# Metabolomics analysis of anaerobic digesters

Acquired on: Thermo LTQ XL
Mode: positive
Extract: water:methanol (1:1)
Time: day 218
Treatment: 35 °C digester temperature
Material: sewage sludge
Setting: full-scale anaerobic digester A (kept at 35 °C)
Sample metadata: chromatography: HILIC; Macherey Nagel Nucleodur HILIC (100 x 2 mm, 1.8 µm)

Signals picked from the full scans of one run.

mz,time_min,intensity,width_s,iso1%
207.159,15.28,1.5e4,58,-
191.022,15.28,1.3e4,27,-
105.042,15.28,1.2e4,20,-
82.970,15.28,8.3e3,10,-
131.162,15.29,4.6e4,25,-
98.975,15.29,3.3e4,9,-
60.063,15.29,2.5e4,36,-
288.118,15.29,1.5e4,14,-
139.991,15.29,1.2e4,4,-
143.994,15.29,1.1e4,4,-
157.998,15.29,1.1e4,24,-
194.726,15.29,8.8e3,9,-
149.117,15.29,8.7e3,11,-
138.938,15.29,8.5e3,9,-
279.159,15.31,2.5e4,66,-
139.999,15.31,1.1e4,26,-
130.058,15.31,8.6e3,20,-
139.992,15.31,8.5e3,11,-
77.071,15.32,2.0e4,14,-
164.103,15.34,2.9e4,11,-
165.050,15.35,2.5e4,17,-
195.122,15.35,8.2e3,19,-
164.106,15.37,1.1e5,6,-
435.250,15.37,1.0e4,12,-
135.101,15.37,9.3e3,25,-
112.895,15.38,1.6e4,10,-
164.122,15.38,1.5e4,11,-
75.099,15.38,1.1e4,28,-
98.964,15.38,1.0e4,19,-
171.149,15.40,6.9e4,81,-
325.073,15.40,2.9e4,23,-
168.122,15.40,1.6e4,23,-
139.990,15.40,1.3e4,25,-
105.042,15.40,1.1e4,13,-
147.112,15.40,9.4e3,7,-
158.001,15.40,8.4e3,15,-
164.104,15.41,4.1e4,17,-
164.140,15.41,2.4e4,9,-
164.080,15.41,2.4e4,6,-
255.955,15.41,1.4e4,13,-
100.112,15.41,1.0e4,21,-
164.114,15.43,6.3e4,6,-
193.143,15.43,2.4e4,6,-
474.975,15.44,1.9e4,16,-
194.722,15.44,1.0e4,32,-
89.071,15.44,8.9e3,6,-
139.992,15.46,1.3e4,4,-
98.975,15.47,3.4e4,12,-
201.072,15.47,1.1e4,16,-
176.139,15.47,8.1e3,8,-
88.075,15.50,2.7e5,29,-
256.951,15.50,1.3e4,11,-
463.302,15.50,1.0e4,8,-
414.933,15.50,9.1e3,5,-
81.988,15.52,3.5e4,54,-
256.953,15.52,1.1e4,9,-
164.089,15.52,9.3e3,16,-
228.494,15.52,9.2e3,7,-
158.996,15.53,3.2e5,4,-
287.116,15.53,1.3e5,25,-
158.012,15.55,2.1e5,44,-
164.107,15.55,1.0e5,5,-
200.019,15.55,3.6e4,16,-
326.067,15.55,2.5e4,32,-
200.015,15.55,1.6e4,5,-
200.030,15.55,1.5e4,6,-
185.021,15.55,9.3e3,7,-
294.894,15.55,9.1e3,7,-
213.934,15.55,9.0e3,6,-
219.037,15.56,2.3e4,36,-
286.122,15.56,1.4e4,16,-
269.101,15.56,1.0e4,4,-
149.117,15.56,8.8e3,12,-
155.154,15.57,9.6e3,6,-
74.096,15.59,3.9e5,10,-
158.996,15.59,3.8e5,10,-
112.895,15.59,1.1e4,19,-
303.068,15.59,9.6e3,6,-
253.939,15.60,1.1e4,22,-
192.544,15.60,1.1e4,14,-
176.139,15.60,8.4e3,12,-
64.015,15.62,3.7e5,8,-
124.086,15.62,3.9e4,71,-
222.026,15.62,1.1e4,6,-
104.992,15.62,9.8e3,23,-
197.955,15.62,9.7e3,5,-
83.060,15.62,9.5e3,19,-
146.980,15.63,2.0e4,23,-
419.276,15.63,1.7e4,26,-
166.106,15.65,2.4e5,25,-
185.046,15.65,8.6e3,5,-
326.449,15.65,8.3e3,9,-
158.985,15.68,2.6e4,4,-
99.091,15.68,2.1e4,7,-
98.975,15.69,3.8e4,4,-
101.071,15.69,2.8e4,32,-
218.996,15.69,2.3e4,24,-
358.368,15.69,9.3e3,11,-
289.113,15.69,9.0e3,7,-
158.153,15.71,1.2e4,71,-
211.504,15.71,9.2e3,6,-
242.284,15.72,6.7e4,75,-
325.073,15.72,3.1e4,21,-
200.018,15.72,2.3e4,20,-
151.096,15.72,2.3e4,45,-
118.086,15.72,2.2e4,32,-
324.060,15.72,1.3e4,9,-
247.454,15.72,9.8e3,15,-
301.984,15.72,9.3e3,9,-
165.109,15.74,3.7e5,4,-
200.031,15.74,1.1e4,12,-
185.021,15.74,1.0e4,9,-
146.095,15.75,9.4e3,7,-
164.123,15.77,1.4e4,32,-
277.477,15.77,1.2e4,27,-
164.128,15.77,1.2e4,12,-
259.060,15.78,1.2e4,7,-
89.071,15.78,1.0e4,29,-
223.010,15.78,9.3e3,5,-
200.032,15.78,9.2e3,11,-
88.075,15.80,2.9e5,14,3
124.086,15.80,2.9e4,31,-
101.071,15.80,2.0e4,4,-
100.112,15.80,1.3e4,17,-
64.015,15.81,3.7e5,11,-
287.116,15.81,1.3e5,11,-
217.049,15.81,3.8e4,44,-
297.965,15.81,3.2e4,24,-
61.047,15.81,1.4e4,21,-
164.093,15.81,1.2e4,10,-
149.117,15.81,1.1e4,24,-
479.276,15.81,9.0e3,41,-
309.097,15.81,9.0e3,8,-
326.448,15.81,8.8e3,7,-
200.018,15.83,3.1e4,28,-
120.966,15.83,2.5e4,4,-
268.097,15.83,2.1e4,17,-
286.107,15.83,1.8e4,21,-
66.150,15.84,1.1e4,73,-
158.996,15.86,3.2e5,12,-
256.947,15.87,1.6e4,16,-
307.488,15.87,1.3e4,13,-
256.954,15.87,1.2e4,9,-
324.061,15.87,1.2e4,7,-
355.990,15.87,1.1e4,6,-
139.992,15.87,9.5e3,13,-
60.057,15.90,8.1e3,28,-
88.075,15.92,2.5e5,18,-
60.063,15.92,2.1e4,10,-
164.119,15.92,2.1e4,12,-
164.121,15.92,1.8e4,8,-
199.180,15.92,1.8e4,11,-
305.087,15.92,1.4e4,37,-
167.964,15.92,9.5e3,13,-
158.154,15.93,8.8e3,13,-
164.086,15.93,8.7e3,8,-
118.086,15.95,1.8e4,29,-
163.132,15.96,1.1e4,21,-
176.139,15.96,1.1e4,11,-
177.007,15.96,8.5e3,6,-
64.015,15.98,3.6e5,7,-
98.975,15.98,1.9e4,10,-
158.987,15.98,1.2e4,26,-
286.098,15.98,8.5e3,18,-
143.994,15.98,8.5e3,12,-
256.950,15.99,1.7e4,11,-
213.934,15.99,1.4e4,38,-
435.250,15.99,1.1e4,28,-
356.472,15.99,9.1e3,6,-
289.112,15.99,9.0e3,20,-
138.938,15.99,8.2e3,9,-
325.071,16.01,2.0e4,9,-
192.544,16.01,1.3e4,34,-
75.099,16.02,1.3e4,21,-
164.140,16.04,1.9e4,18,-
83.060,16.04,1.5e4,6,-
358.367,16.04,8.1e3,11,-
158.996,16.05,2.8e5,10,-
98.975,16.05,2.3e4,18,-
87.091,16.07,1.2e5,36,-
286.120,16.07,2.2e4,10,-
200.028,16.07,2.1e4,9,-
193.142,16.07,1.2e4,11,-
200.027,16.08,3.1e4,8,-
286.108,16.08,2.0e4,19,-
200.031,16.08,1.1e4,18,-
130.161,16.08,8.5e3,4,-
326.068,16.10,1.9e4,18,-
79.991,16.10,1.1e4,12,-
74.096,16.11,3.4e5,7,-
288.117,16.11,2.0e4,6,-
130.157,16.11,1.5e4,26,-
463.303,16.11,1.1e4,8,-
130.491,16.11,1.0e4,11,-
262.042,16.11,9.9e3,9,-
64.015,16.14,3.7e5,7,-
112.895,16.16,1.6e4,31,-
81.520,16.16,1.4e4,9,-
303.067,16.16,9.2e3,26,-
164.124,16.17,1.4e4,8,-
